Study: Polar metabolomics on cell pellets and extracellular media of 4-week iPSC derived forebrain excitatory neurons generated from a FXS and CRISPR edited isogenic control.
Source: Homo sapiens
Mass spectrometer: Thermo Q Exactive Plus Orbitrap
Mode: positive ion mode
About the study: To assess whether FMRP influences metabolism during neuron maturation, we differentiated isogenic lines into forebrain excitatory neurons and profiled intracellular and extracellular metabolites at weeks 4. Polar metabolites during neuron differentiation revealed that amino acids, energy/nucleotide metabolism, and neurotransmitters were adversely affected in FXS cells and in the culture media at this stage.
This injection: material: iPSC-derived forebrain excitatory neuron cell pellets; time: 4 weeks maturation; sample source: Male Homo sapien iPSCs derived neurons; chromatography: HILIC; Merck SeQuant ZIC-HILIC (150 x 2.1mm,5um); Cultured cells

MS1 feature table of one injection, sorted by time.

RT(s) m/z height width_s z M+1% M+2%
972 142.061 6.2e4 26 - - -
972 191.093 5.4e4 17 - - -
972 142.142 5.0e4 19 - - -
972 141.077 4.6e4 20 - - -
972 192.102 4.3e4 19 - - -
972 184.108 3.9e4 13 - - -
973 226.937 2.2e5 38 - - -
973 250.892 1.1e5 26 - - -
973 170.097 9.2e4 161 - - -
973 74.099 8.7e4 24 - - -
973 155.107 7.7e4 323 - - -
973 178.098 7.3e4 238 - - -
973 186.149 6.2e4 36 - - -
973 195.088 6.1e4 92 - - -
973 332.901 5.7e4 7 - - -
973 453.343 5.4e4 27 - - -
973 115.070 5.3e4 48 - - -
973 177.113 4.2e4 7 - - -
973 192.175 3.9e4 12 - - -
974 186.912 2.8e5 36 - - -
974 138.091 1.1e5 42 - - -
974 324.217 1.1e5 214 - - -
974 167.107 7.4e4 111 - - -
974 165.077 7.1e4 81 - - -
974 155.093 6.2e4 20 - - -
974 309.227 5.7e4 116 - - -
974 163.087 5.1e4 10 - - -
974 161.082 5.0e4 6 - - -
974 238.180 5.0e4 20 - - -
974 373.322 4.6e4 12 - - -
974 198.124 4.6e4 22 - - -
976 226.905 3.1e5 27 - - -
976 266.897 1.8e5 12 - - -
976 292.908 1.7e5 32 - - -
976 290.884 1.3e5 14 - - -
976 332.869 1.0e5 10 - - -
976 464.844 7.8e4 13 - - -
976 88.096 7.8e4 357 - - -
976 135.067 6.9e4 32 - - -
976 398.873 6.6e4 27 - - -
976 356.856 5.2e4 9 - - -
976 141.091 4.9e4 7 - - -
976 107.086 4.8e4 14 - - -
977 241.155 1.1e5 249 - - -
977 140.126 8.7e4 48 - - -
977 126.128 7.0e4 253 - - -
977 400.244 5.8e4 23 - - -
977 85.040 5.6e4 50 - - -
977 121.076 5.6e4 22 - - -
977 182.118 5.4e4 53 - - -
977 212.212 4.7e4 17 - - -
977 86.084 4.6e4 19 - - -
977 126.075 4.6e4 26 - - -
979 139.098 5.9e4 97 - - -
979 135.081 5.5e4 68 - - -
979 123.117 4.9e4 13 - - -
979 290.269 3.7e4 14 - - -
980 89.060 8.4e4 59 - - -
980 123.081 6.5e4 120 - - -
980 178.036 4.5e4 6 - - -
982 250.051 1.5e5 12 - - -
982 129.055 8.1e4 171 - - -
982 117.091 6.2e4 13 - - -
982 142.098 6.1e4 49 - - -
982 160.181 5.7e4 152 - - -
983 340.259 8.4e4 46 - - -
983 84.064 5.9e4 13 - - -
983 126.103 5.1e4 85 - - -
